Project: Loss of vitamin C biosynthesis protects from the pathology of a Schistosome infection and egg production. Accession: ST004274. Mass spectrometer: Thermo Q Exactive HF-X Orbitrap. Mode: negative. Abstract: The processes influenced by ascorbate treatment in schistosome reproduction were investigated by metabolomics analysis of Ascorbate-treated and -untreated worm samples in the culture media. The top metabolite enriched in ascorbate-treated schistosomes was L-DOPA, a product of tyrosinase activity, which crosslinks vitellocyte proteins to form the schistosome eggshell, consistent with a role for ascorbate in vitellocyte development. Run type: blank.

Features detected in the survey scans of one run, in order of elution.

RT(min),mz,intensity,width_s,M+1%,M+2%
10.46,121.039,9.1e4,16,-,-
10.46,374.815,8.1e4,8,-,-
10.46,342.876,6.0e4,9,-,-
10.48,232.883,4.8e5,7,-,-
10.48,218.944,4.0e5,8,-,-
10.48,79.957,3.2e5,8,-,-
10.48,176.917,2.8e5,5,-,-
10.48,276.847,2.8e5,10,-,-
10.48,195.927,2.5e5,5,-,-
10.48,238.891,2.2e5,8,-,-
10.48,216.919,2.0e5,23,-,-
10.48,165.057,2.0e5,10,-,-
10.48,175.937,1.8e5,7,-,-
10.48,134.916,1.6e5,9,-,-
10.48,254.865,1.6e5,8,-,-
10.48,218.905,1.5e5,7,-,-
10.48,330.892,1.5e5,7,-,-
10.48,176.933,1.4e5,6,-,-
10.48,352.833,1.2e5,5,-,-
10.48,358.841,8.8e4,7,-,-
10.48,138.987,7.4e4,50,-,-
10.48,278.911,6.2e4,6,-,-
10.48,127.076,5.4e4,30,-,-
10.48,156.927,5.4e4,6,-,-
10.48,360.860,5.3e4,12,-,-
10.50,97.959,3.7e5,8,-,-
10.50,200.945,3.2e5,26,-,-
10.50,196.885,2.7e5,6,-,-
10.50,260.873,2.3e5,12,-,-
10.50,336.859,2.2e5,6,-,-
10.50,253.914,2.0e5,8,15,-
10.50,255.237,2.0e5,7,-,-
10.50,200.986,1.8e5,10,-,-
10.50,348.903,1.8e5,8,-,-
10.50,292.821,1.2e5,9,-,-
10.50,217.948,1.1e5,7,-,-
10.50,456.808,9.9e4,7,-,-
10.50,374.824,6.5e4,10,-,-
10.50,374.899,6.1e4,5,-,-
10.50,296.922,5.8e4,7,-,-
10.50,380.823,5.7e4,6,-,-
10.50,154.919,5.1e4,10,-,-
10.50,283.353,5.0e4,23,-,-
10.52,270.925,8.3e5,9,-,-
10.52,389.051,2.2e5,7,-,-
10.52,254.911,2.0e5,8,-,-
10.52,312.894,1.3e5,9,-,-
10.52,114.936,1.1e5,23,-,-
10.52,308.048,6.8e4,12,-,-
10.52,314.896,6.5e4,15,-,-
10.52,140.986,6.4e4,8,-,-
10.52,430.864,5.7e4,8,-,-
10.52,396.865,5.6e4,23,-,-
10.52,123.020,5.1e4,88,-,-
10.54,135.945,7.5e5,306,-,-
10.54,138.971,6.9e5,6,-,-
10.54,291.084,2.0e5,5,-,-
10.54,119.032,9.2e4,13,-,-
10.54,225.440,8.2e4,20,-,-
10.54,335.902,6.5e4,31,-,-
10.54,380.905,6.1e4,44,-,-
10.54,197.958,5.1e4,28,-,-
10.56,261.073,5.2e5,7,-,-
10.58,135.971,1.3e6,20,-,-
10.58,165.058,3.9e5,16,11,-
10.58,165.023,2.6e5,44,-,-
10.58,247.057,9.0e4,8,-,-
10.58,141.048,6.5e4,24,-,-
10.58,164.012,5.0e4,19,-,-
10.58,326.188,4.9e4,6,-,-
10.60,165.016,2.4e5,16,-,-
10.60,165.033,7.1e4,6,-,-
10.60,123.009,5.3e4,6,-,-
10.62,164.979,3.2e5,6,10,-
10.62,292.892,5.1e4,12,-,-
10.62,127.051,4.7e4,5,-,-
10.64,173.957,2.0e5,101,13,-
10.64,257.240,1.6e5,39,-,-
10.66,121.039,6.8e4,7,-,-
10.66,255.159,6.6e4,19,-,-
10.66,164.072,5.1e4,21,-,-
10.67,99.006,7.6e5,64,-,-
10.67,96.970,6.4e5,210,-,-
10.67,165.015,2.7e5,12,-,-
10.69,165.059,3.6e5,12,-,-
10.69,77.040,8.4e4,9,-,-
10.69,141.048,7.7e4,9,-,-
10.69,155.038,6.9e4,23,-,-
10.69,155.066,5.6e4,20,-,-
10.71,154.015,5.1e4,21,-,-
10.73,119.037,2.4e5,6,-,-
10.73,257.925,6.3e4,46,-,-
10.73,191.014,5.8e4,5,-,-
10.75,218.986,5.8e4,17,-,-
10.77,121.039,7.7e4,7,-,-
10.79,76.970,1.7e5,68,-,-
10.79,125.036,6.0e4,27,-,-
10.79,456.857,5.7e4,17,-,-
10.79,374.968,5.3e4,22,-,-
10.79,360.932,5.2e4,52,-,-
